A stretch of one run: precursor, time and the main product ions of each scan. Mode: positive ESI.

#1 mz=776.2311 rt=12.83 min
87.044 [21]
167.058 [13]
184.074 [18]
207.032 [13]
223.061 [43]
225.042 [39]
266.996 [17]
281.052 [17]
285.011 [32]
287.002 [14]
297.078 [19]
299.061 [100]
300.063 [16]
341.016 [12]
355.067 [92]
356.069 [33]
357.066 [21]
359.027 [22]
371.101 [80]
372.103 [24]
373.096 [15]
429.088 [23]
445.120 [46]
446.119 [18]
503.105 [16]
773.589 [16]
774.589 [20]
776.230 [22]

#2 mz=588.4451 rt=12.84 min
81.070 [7]
121.104 [4]
163.148 [4]
188.105 [8]
280.099 [5]
280.130 [4]
293.110 [3]
294.111 [16]
295.120 [12]
308.128 [24]
322.137 [4]
336.153 [4]
350.178 [4]
364.193 [5]
378.198 [9]
392.222 [4]
406.234 [5]
410.405 [3]
420.259 [5]
448.279 [5]
502.342 [7]
531.364 [7]
544.378 [6]
545.379 [7]
574.424 [7]
585.492 [7]
586.530 [4]
588.442 [100]

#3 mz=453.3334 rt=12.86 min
81.069 [4]
98.983 [3]
123.115 [6]
155.010 [3]
165.085 [5]
173.126 [3]
187.037 [92]
188.040 [3]
218.152 [4]
230.117 [5]
247.204 [3]
263.128 [5]
273.035 [4]
314.211 [3]
339.385 [6]
347.180 [3]
363.162 [4]
397.302 [6]
411.180 [3]
415.310 [4]
424.366 [4]
437.440 [3]
451.169 [3]
451.307 [7]
451.360 [6]
451.404 [3]
451.438 [4]
453.335 [100]

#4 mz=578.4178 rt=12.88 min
122.096 [3]
150.088 [2]
160.073 [1]
161.083 [2]
172.080 [1]
202.085 [2]
217.074 [1]
240.105 [1]
245.225 [1]
254.120 [1]
266.286 [2]
268.095 [7]
282.114 [3]
284.128 [2]
295.229 [2]
296.127 [2]
508.436 [2]
516.384 [2]
533.402 [7]
534.399 [5]
535.399 [19]
536.411 [7]
550.425 [14]
551.430 [6]
575.487 [3]
576.427 [5]
576.505 [4]
578.419 [100]

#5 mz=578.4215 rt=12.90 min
133.063 [2]
150.087 [2]
160.073 [5]
240.095 [2]
254.118 [4]
255.121 [4]
265.085 [2]
268.097 [9]
269.140 [2]
278.117 [2]
282.109 [4]
283.121 [4]
292.134 [1]
296.127 [3]
322.131 [2]
469.326 [2]
533.396 [14]
534.398 [9]
535.402 [36]
536.407 [13]
537.412 [4]
550.427 [21]
551.430 [8]
561.392 [3]
575.499 [2]
576.435 [3]
576.492 [2]
578.421 [100]

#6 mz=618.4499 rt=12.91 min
158.097 [7]
174.090 [6]
202.120 [11]
308.125 [7]
320.128 [20]
321.137 [16]
322.144 [6]
332.132 [10]
334.141 [14]
335.148 [17]
336.154 [11]
337.269 [8]
338.275 [6]
402.204 [7]
476.392 [7]
515.339 [6]
584.408 [10]
585.415 [22]
600.439 [100]
601.443 [52]
601.520 [7]
602.456 [12]
604.477 [29]
605.471 [14]
615.462 [11]
615.505 [11]
616.467 [38]
618.457 [58]

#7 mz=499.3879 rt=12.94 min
137.064 [2]
151.075 [10]
165.091 [4]
167.069 [24]
168.075 [4]
179.074 [5]
189.090 [5]
191.104 [3]
195.097 [3]
207.102 [8]
217.121 [3]
221.110 [2]
413.336 [2]
431.351 [100]
432.357 [22]
433.355 [2]
455.340 [6]
456.349 [3]

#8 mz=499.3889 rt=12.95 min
87.043 [3]
137.062 [5]
151.073 [7]
152.080 [4]
165.053 [4]
167.070 [17]
175.072 [2]
179.067 [2]
187.035 [3]
188.044 [3]
189.094 [2]
193.087 [4]
203.106 [2]
205.120 [3]
207.102 [5]
216.137 [3]
217.118 [2]
221.117 [4]
413.337 [3]
431.352 [100]
432.353 [19]
433.355 [2]
454.329 [3]
455.342 [8]
480.483 [2]
499.391 [3]

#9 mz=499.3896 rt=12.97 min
87.042 [7]
95.084 [5]
150.096 [4]
151.076 [5]
167.070 [18]
177.090 [8]
187.040 [5]
189.045 [6]
193.087 [7]
207.098 [5]
214.113 [5]
216.101 [4]
216.141 [6]
217.120 [4]
231.062 [5]
305.213 [8]
307.171 [4]
309.310 [4]
335.264 [4]
350.282 [4]
431.350 [100]
432.352 [17]
433.356 [4]
454.337 [9]
455.343 [8]
463.448 [8]
497.276 [7]
499.394 [5]

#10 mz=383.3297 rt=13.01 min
87.042 [8]
93.070 [7]
97.063 [18]
109.064 [14]
120.081 [8]
121.097 [10]
123.045 [9]
135.118 [9]
137.134 [10]
143.027 [8]
145.018 [9]
145.099 [8]
147.118 [8]
169.102 [8]
178.131 [12]
189.164 [14]
197.084 [8]
204.131 [9]
211.207 [11]
238.112 [7]
255.120 [8]
319.714 [8]
338.340 [22]
345.123 [9]
367.331 [9]
381.184 [8]
381.343 [20]
383.332 [100]

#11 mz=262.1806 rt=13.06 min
83.084 [8]
116.969 [4]
123.115 [6]
129.072 [5]
129.994 [6]
133.098 [6]
151.072 [8]
161.095 [7]
178.122 [6]
193.094 [7]
206.110 [7]
209.089 [9]
210.876 [6]
219.131 [4]
220.167 [12]
227.139 [5]
262.181 [100]

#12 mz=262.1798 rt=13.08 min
97.065 [7]
133.970 [8]
139.070 [5]
189.058 [3]
198.991 [8]
199.144 [5]
207.948 [4]
220.167 [13]
228.897 [3]
262.181 [100]

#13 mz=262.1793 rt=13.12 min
117.962 [6]
128.061 [3]
135.078 [3]
149.059 [7]
161.096 [10]
164.104 [3]
167.096 [8]
181.951 [3]
189.093 [5]
210.882 [5]
220.862 [6]
221.153 [6]
233.893 [4]
234.185 [5]
236.890 [6]
243.892 [5]
245.155 [8]
245.878 [5]
262.182 [100]

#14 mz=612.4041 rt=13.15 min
81.070 [2]
135.080 [5]
151.077 [3]
160.075 [4]
161.059 [2]
161.088 [2]
173.096 [2]
174.095 [3]
175.098 [3]
175.111 [3]
176.070 [18]
177.072 [3]
188.070 [5]
190.089 [3]
204.101 [3]
217.125 [2]
355.259 [2]
410.317 [5]
411.324 [2]
546.395 [3]
564.406 [2]
569.385 [8]
570.384 [3]
584.410 [31]
585.413 [11]
609.342 [3]
610.446 [6]
612.404 [100]

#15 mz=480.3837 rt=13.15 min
174.090 [5]
175.101 [4]
189.114 [3]
190.122 [4]
201.129 [2]
202.122 [6]
203.127 [3]
218.154 [100]
219.157 [16]
480.381 [19]

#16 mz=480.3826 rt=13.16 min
102.934 [2]
148.074 [3]
161.122 [2]
164.103 [2]
175.103 [5]
176.102 [2]
177.007 [2]
185.154 [3]
190.122 [4]
202.123 [9]
203.129 [3]
205.004 [2]
211.086 [2]
218.123 [4]
218.154 [100]
219.154 [19]
220.170 [2]
384.268 [2]
422.339 [4]
424.303 [2]
426.335 [4]
463.439 [4]
478.267 [2]
478.448 [3]
478.512 [2]
480.386 [24]

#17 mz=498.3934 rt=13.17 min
107.087 [8]
109.102 [5]
133.087 [10]
145.059 [6]
155.067 [5]
161.137 [7]
165.068 [6]
188.045 [5]
188.106 [41]
189.095 [9]
189.124 [7]
190.087 [17]
191.178 [6]
203.130 [8]
216.136 [77]
217.128 [22]
218.114 [14]
219.122 [9]
231.064 [14]
233.152 [6]
234.150 [73]
235.154 [11]
291.247 [6]
427.298 [6]
437.189 [6]
484.313 [8]
495.401 [5]
498.396 [100]

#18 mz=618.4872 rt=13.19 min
84.083 [4]
137.060 [4]
188.105 [5]
202.124 [17]
292.133 [4]
306.150 [4]
308.127 [5]
309.131 [7]
324.158 [6]
336.148 [5]
337.167 [4]
337.270 [5]
338.276 [5]
501.438 [4]
572.525 [4]
575.419 [5]
590.456 [3]
599.492 [6]
599.528 [4]
601.447 [5]
602.459 [17]
603.468 [5]
604.483 [6]
615.422 [6]
615.458 [7]
615.554 [5]
616.475 [5]
618.486 [100]

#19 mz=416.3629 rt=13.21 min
106.052 [1]
121.057 [2]
122.070 [1]
123.078 [4]
135.083 [2]
138.067 [2]
149.096 [2]
150.068 [15]
151.075 [69]
152.081 [11]
164.081 [2]
177.092 [4]
191.106 [20]
192.115 [3]
205.122 [3]
373.310 [1]
416.363 [100]

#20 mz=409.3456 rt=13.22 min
83.084 [28]
93.068 [7]
97.098 [5]
111.116 [4]
121.097 [5]
133.102 [8]
163.109 [4]
173.096 [4]
174.097 [5]
175.110 [6]
187.147 [4]
189.156 [5]
191.179 [4]
195.207 [4]
204.149 [3]
205.194 [4]
207.096 [4]
239.179 [5]
255.169 [6]
277.012 [4]
327.298 [4]
361.976 [3]
384.024 [4]
392.362 [4]
407.203 [8]
407.248 [5]
407.374 [3]
409.344 [100]

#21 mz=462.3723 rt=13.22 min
121.104 [2]
155.115 [2]
208.111 [9]
210.089 [2]
221.125 [3]
222.125 [3]
223.062 [2]
223.133 [9]
224.138 [6]
235.088 [2]
239.081 [4]
239.119 [3]
249.113 [8]
250.122 [6]
251.085 [8]
251.131 [61]
252.133 [15]
264.133 [13]
265.141 [6]
266.152 [34]
267.155 [3]
268.158 [2]
350.202 [4]
351.200 [6]
419.245 [2]
430.344 [3]
432.329 [4]
462.372 [100]

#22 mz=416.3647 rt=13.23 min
95.088 [1]
122.072 [2]
135.082 [1]
150.066 [15]
151.075 [67]
152.082 [9]
163.076 [3]
164.083 [2]
177.088 [7]
191.105 [17]
192.105 [3]
205.120 [3]
416.362 [100]

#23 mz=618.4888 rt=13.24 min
117.091 [4]
119.086 [4]
165.086 [3]
183.114 [4]
188.103 [5]
202.122 [8]
290.118 [3]
306.150 [4]
308.128 [5]
334.267 [3]
335.161 [5]
352.197 [7]
353.195 [3]
392.221 [5]
448.285 [3]
559.448 [3]
574.417 [5]
599.501 [4]
600.436 [5]
601.445 [5]
602.446 [16]
603.467 [5]
604.471 [8]
605.475 [3]
615.509 [5]
615.566 [3]
616.472 [14]
618.486 [100]

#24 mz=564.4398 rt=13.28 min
159.066 [2]
161.133 [3]
174.091 [3]
175.100 [3]
175.983 [3]
188.106 [4]
202.120 [8]
203.128 [2]
217.146 [6]
264.269 [10]
282.277 [6]
296.123 [3]
310.317 [3]
515.311 [2]
519.377 [2]
520.385 [4]
534.393 [2]
544.502 [5]
545.486 [3]
548.408 [17]
549.415 [8]
550.414 [2]
561.320 [3]
561.498 [3]
562.328 [4]
562.441 [7]
562.508 [2]
564.441 [100]

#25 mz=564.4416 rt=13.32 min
95.084 [3]
121.100 [4]
188.110 [4]
202.122 [16]
216.135 [3]
217.147 [4]
252.268 [8]
253.273 [6]
264.267 [71]
265.271 [14]
282.278 [16]
295.125 [3]
309.322 [4]
310.310 [9]
327.332 [3]
520.376 [6]
526.501 [5]
527.498 [3]
544.511 [41]
545.512 [16]
548.409 [17]
549.413 [6]
550.423 [4]
561.319 [5]
561.505 [5]
562.334 [4]
562.427 [3]
564.440 [100]

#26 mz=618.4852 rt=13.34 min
149.096 [10]
151.076 [7]
202.122 [16]
204.104 [6]
281.097 [4]
296.126 [6]
308.121 [6]
320.130 [5]
321.139 [5]
322.147 [5]
335.151 [5]
336.156 [6]
339.184 [5]
352.181 [6]
460.283 [5]
585.421 [4]
586.416 [5]
600.442 [32]
601.438 [9]
602.455 [15]
603.462 [6]
604.461 [5]
615.453 [6]
615.513 [5]
615.585 [6]
616.474 [60]
616.556 [4]
618.488 [100]

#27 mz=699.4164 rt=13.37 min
87.047 [8]
99.082 [7]
117.090 [5]
126.085 [6]
135.116 [4]
137.059 [5]
186.122 [4]
211.071 [5]
221.151 [5]
233.173 [5]
239.146 [4]
277.220 [5]
295.176 [4]
307.117 [5]
327.206 [5]
387.324 [4]
407.365 [5]
439.778 [5]
549.250 [5]
583.508 [5]
610.443 [5]
681.567 [4]
696.426 [7]
696.472 [12]
696.539 [7]
697.476 [11]
697.552 [9]
699.415 [100]

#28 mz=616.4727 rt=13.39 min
149.093 [9]
165.090 [5]
187.101 [3]
189.124 [4]
190.130 [3]
202.123 [4]
204.099 [7]
216.137 [3]
335.157 [4]
336.164 [8]
337.163 [6]
348.161 [5]
352.189 [4]
362.180 [9]
390.207 [4]
460.285 [4]
488.313 [6]
517.344 [3]
586.422 [3]
588.436 [3]
600.444 [4]
602.460 [6]
604.475 [4]
613.420 [3]
613.521 [3]
614.404 [3]
614.512 [4]
616.473 [100]

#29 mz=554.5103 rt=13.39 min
76.039 [19]
83.083 [19]
112.115 [10]
135.114 [12]
142.937 [28]
157.123 [13]
163.150 [20]
205.156 [12]
220.207 [13]
237.220 [42]
252.263 [18]
264.269 [76]
265.273 [27]
268.261 [21]
282.279 [20]
283.279 [11]
284.291 [14]
312.252 [100]
313.257 [11]
326.272 [31]
330.259 [41]
515.497 [11]
518.492 [20]
536.508 [54]
537.515 [35]
538.514 [11]
552.440 [14]
554.503 [29]

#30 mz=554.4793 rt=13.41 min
76.040 [17]
95.087 [5]
125.130 [6]
137.131 [10]
142.938 [15]
160.948 [7]
219.213 [9]
237.223 [11]
264.268 [8]
266.249 [9]
266.281 [5]
268.266 [15]
270.293 [6]
282.279 [15]
312.250 [100]
313.260 [15]
325.352 [5]
326.274 [5]
330.266 [34]
331.268 [7]
511.287 [6]
512.225 [5]
536.496 [9]
537.505 [8]
538.534 [6]
551.426 [5]
551.631 [7]
554.472 [20]

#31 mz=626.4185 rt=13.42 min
81.071 [4]
95.084 [2]
121.101 [2]
123.118 [3]
137.131 [4]
149.095 [15]
150.097 [7]
161.093 [2]
173.095 [2]
174.096 [2]
175.070 [3]
176.071 [9]
187.086 [3]
187.114 [6]
188.115 [3]
189.127 [3]
190.084 [8]
191.180 [2]
227.141 [3]
231.144 [2]
338.180 [2]
347.253 [2]
583.399 [6]
598.426 [20]
599.432 [14]
623.366 [3]
623.461 [3]
626.419 [100]

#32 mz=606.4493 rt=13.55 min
122.097 [3]
165.091 [12]
174.089 [4]
181.124 [5]
187.103 [4]
204.102 [31]
205.098 [3]
268.097 [4]
268.134 [3]
283.118 [8]
336.160 [3]
337.168 [13]
338.170 [3]
348.157 [6]
352.190 [4]
390.198 [4]
392.223 [3]
404.223 [4]
526.329 [8]
561.431 [8]
562.426 [9]
563.433 [34]
564.434 [12]
578.457 [16]
579.461 [8]
603.409 [4]
604.430 [4]
606.450 [100]

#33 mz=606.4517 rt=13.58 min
122.095 [4]
165.089 [18]
166.095 [4]
181.121 [11]
204.099 [6]
254.121 [4]
255.124 [3]
268.101 [6]
272.166 [3]
282.111 [5]
284.126 [4]
296.130 [12]
310.147 [4]
526.333 [5]
561.427 [7]
562.437 [7]
563.434 [42]
564.436 [15]
578.459 [21]
579.467 [9]
585.411 [3]
588.439 [3]
589.456 [3]
603.406 [14]
603.465 [3]
603.500 [4]
604.447 [6]
606.451 [100]

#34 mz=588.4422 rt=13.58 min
145.030 [4]
177.054 [8]
278.120 [5]
279.124 [8]
292.137 [3]
307.126 [9]
308.130 [14]
309.134 [5]
310.313 [6]
362.181 [3]
419.242 [3]
432.251 [3]
447.280 [3]
460.285 [5]
461.281 [4]
488.319 [3]
489.317 [4]
503.342 [3]
530.370 [6]
558.395 [4]
570.430 [3]
572.420 [2]
573.412 [3]
574.425 [3]
576.440 [7]
577.448 [3]
586.561 [4]
588.443 [100]

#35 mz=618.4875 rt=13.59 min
161.080 [5]
171.988 [5]
172.078 [5]
173.082 [9]
174.090 [5]
186.090 [5]
188.107 [9]
201.116 [48]
202.123 [15]
203.124 [4]
204.102 [5]
216.138 [100]
217.145 [51]
218.149 [14]
335.164 [5]
336.161 [4]
361.238 [4]
401.344 [5]
497.305 [5]
600.441 [14]
602.442 [5]
603.533 [4]
604.475 [7]
605.469 [4]
615.466 [5]
615.533 [5]
616.467 [35]
618.487 [59]

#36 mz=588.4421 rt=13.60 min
145.026 [4]
177.055 [25]
278.112 [3]
292.133 [5]
294.112 [9]
307.118 [8]
308.127 [14]
310.313 [3]
327.333 [3]
334.144 [3]
351.340 [3]
362.172 [5]
390.204 [6]
392.220 [4]
488.310 [3]
490.329 [3]
502.334 [10]
518.366 [3]
530.362 [3]
558.397 [4]
559.393 [3]
569.488 [3]
573.440 [4]
576.439 [8]
577.449 [4]
585.312 [3]
586.503 [3]
588.441 [100]

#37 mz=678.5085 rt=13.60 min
122.064 [4]
133.101 [4]
137.129 [5]
149.130 [5]
159.118 [6]
161.132 [3]
175.132 [9]
217.207 [5]
257.226 [4]
268.245 [4]
284.869 [4]
296.245 [4]
303.229 [4]
305.245 [4]
359.246 [4]
371.238 [4]
383.138 [4]
439.203 [5]
537.487 [100]
538.490 [24]
631.392 [4]
661.511 [4]
664.657 [4]
675.440 [4]
675.481 [5]
675.538 [10]
676.624 [4]
678.508 [33]

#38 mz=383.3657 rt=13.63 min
81.069 [4]
87.048 [3]
95.084 [7]
109.102 [11]
135.118 [9]
139.149 [3]
147.115 [19]
149.130 [5]
154.169 [2]
159.118 [4]
161.131 [13]
163.144 [4]
175.145 [7]
177.161 [2]
189.163 [3]
203.175 [5]
208.841 [4]
229.188 [5]
243.211 [2]
273.255 [3]
287.271 [3]
301.286 [3]
327.298 [2]
338.334 [5]
381.145 [3]
381.271 [3]
381.325 [2]
383.368 [100]

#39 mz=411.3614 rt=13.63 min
81.069 [7]
105.055 [2]
109.099 [3]
116.059 [2]
123.114 [3]
149.134 [2]
157.102 [3]
165.158 [2]
173.135 [3]
179.172 [3]
183.055 [3]
186.214 [3]
187.114 [2]
203.174 [2]
213.164 [2]
214.119 [2]
259.167 [2]
259.206 [2]
261.259 [2]
340.354 [3]
341.357 [4]
391.248 [2]
393.322 [3]
393.347 [2]
409.180 [4]
409.412 [2]
409.432 [3]
411.362 [100]

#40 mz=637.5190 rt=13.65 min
109.102 [10]
119.083 [9]
149.132 [20]
159.115 [11]
163.144 [16]
195.124 [9]
207.138 [13]
215.172 [17]
245.230 [11]
247.169 [13]
263.240 [15]
279.230 [11]
299.256 [10]
300.265 [10]
323.156 [12]
336.154 [12]
355.264 [15]
357.277 [100]
358.281 [31]
359.281 [14]
423.360 [10]
424.354 [9]
546.398 [9]
618.486 [58]
619.487 [38]
634.479 [45]
635.474 [35]
637.516 [32]

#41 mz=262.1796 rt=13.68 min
142.081 [5]
149.060 [4]
165.091 [10]
220.127 [5]
231.034 [13]
246.155 [6]
262.182 [100]

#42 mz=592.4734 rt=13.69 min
142.935 [2]
188.107 [3]
202.091 [3]
202.122 [11]
230.153 [3]
258.148 [2]
269.103 [3]
308.304 [3]
309.305 [2]
310.312 [11]
311.310 [3]
313.274 [7]
337.267 [4]
407.235 [2]
523.331 [4]
532.405 [2]
536.409 [2]
548.408 [7]
549.412 [3]
562.425 [2]
564.464 [3]
574.449 [3]
576.444 [27]
577.441 [9]
578.439 [4]
589.450 [5]
590.468 [27]
592.472 [100]

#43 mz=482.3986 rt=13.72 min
109.099 [2]
188.112 [2]
190.126 [3]
202.123 [11]
218.154 [100]
219.158 [16]
220.161 [3]
426.337 [4]
482.399 [24]

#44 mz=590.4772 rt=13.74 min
107.087 [1]
137.130 [1]
174.091 [2]
188.106 [2]
202.122 [3]
241.181 [2]
246.234 [1]
263.234 [1]
282.280 [1]
308.124 [1]
310.309 [3]
348.250 [4]
427.246 [2]
443.394 [1]
531.383 [1]
534.399 [1]
546.436 [1]
548.408 [4]
549.416 [1]
574.425 [2]
576.443 [11]
577.441 [4]
587.447 [1]
587.508 [5]
587.549 [2]
588.449 [3]
588.546 [3]
590.474 [100]

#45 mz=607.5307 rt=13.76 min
97.101 [43]
111.115 [26]
153.128 [54]
195.134 [20]
241.177 [25]
245.223 [24]
263.158 [45]
263.235 [100]
268.300 [38]
279.230 [25]
281.245 [86]
282.248 [26]
299.253 [39]
299.301 [20]
309.279 [51]
325.288 [24]
336.158 [20]
341.359 [25]
561.435 [22]
563.424 [30]
578.453 [29]
579.456 [22]
604.428 [51]
604.465 [66]
604.587 [42]
605.419 [27]
605.493 [59]
607.524 [27]

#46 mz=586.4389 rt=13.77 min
174.031 [6]
230.096 [5]
263.236 [8]
280.302 [5]
298.311 [7]
306.121 [18]
307.129 [8]
308.129 [6]
326.268 [19]
327.283 [5]
348.251 [10]
362.188 [33]
363.192 [12]
418.251 [51]
419.253 [16]
427.251 [15]
474.314 [93]
475.315 [31]
476.318 [7]
489.430 [5]
530.378 [55]
531.379 [8]
532.388 [5]
568.493 [10]
569.500 [7]
576.449 [19]
584.561 [12]
586.436 [100]

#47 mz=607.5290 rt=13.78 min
97.098 [27]
121.066 [49]
123.079 [31]
147.115 [36]
241.182 [35]
263.164 [74]
263.239 [100]
279.235 [31]
281.244 [84]
299.257 [38]
300.263 [50]
309.275 [31]
327.284 [41]
350.174 [34]
443.394 [36]
471.424 [35]
489.438 [40]
504.411 [28]
550.468 [34]
561.469 [37]
563.428 [55]
578.455 [87]
579.450 [31]
587.432 [47]
604.461 [89]
604.585 [32]
605.382 [31]
605.524 [53]

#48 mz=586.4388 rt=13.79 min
170.035 [6]
174.028 [4]
194.994 [4]
250.063 [23]
268.153 [4]
280.297 [3]
286.156 [3]
298.309 [3]
306.123 [27]
307.129 [5]
326.274 [4]
362.187 [38]
363.190 [12]
418.250 [43]
419.254 [9]
427.257 [5]
474.311 [88]
475.318 [37]
530.375 [62]
531.381 [15]
532.377 [5]
566.539 [5]
568.497 [3]
576.444 [9]
583.461 [4]
584.469 [5]
584.562 [9]
586.439 [100]

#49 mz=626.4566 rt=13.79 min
137.130 [2]
151.073 [2]
173.084 [4]
186.091 [6]
188.106 [2]
191.103 [4]
201.114 [52]
202.121 [13]
216.138 [100]
217.143 [25]
218.146 [4]
310.147 [5]
319.227 [6]
366.201 [3]
366.218 [3]
409.309 [6]
410.312 [2]
474.305 [2]
623.474 [4]
626.458 [29]

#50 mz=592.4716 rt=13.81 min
123.118 [2]
151.151 [1]
174.090 [2]
186.091 [1]
188.106 [2]
202.122 [9]
203.123 [1]
214.123 [1]
216.137 [3]
217.146 [4]
230.157 [1]
231.153 [1]
310.308 [3]
348.255 [1]
404.364 [1]
533.421 [2]
534.383 [1]
546.436 [2]
548.411 [11]
549.415 [5]
563.433 [2]
576.443 [22]
577.445 [10]
578.447 [3]
589.371 [1]
589.445 [2]
590.476 [22]
592.473 [100]

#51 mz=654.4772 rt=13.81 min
145.095 [10]
165.088 [10]
166.090 [11]
201.122 [11]
230.096 [13]
232.130 [9]
250.061 [8]
282.270 [8]
306.127 [9]
362.188 [17]
418.251 [27]
419.247 [10]
474.316 [39]
475.317 [8]
515.390 [10]
530.371 [46]
531.382 [17]
586.441 [100]
587.441 [37]
603.453 [17]
610.425 [27]
611.432 [13]
617.466 [12]
651.494 [31]
651.689 [11]
652.426 [10]
652.493 [20]
654.469 [21]

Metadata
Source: Mus musculus
Mass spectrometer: maXis
Health: autism spectrum disorder model
Dataset: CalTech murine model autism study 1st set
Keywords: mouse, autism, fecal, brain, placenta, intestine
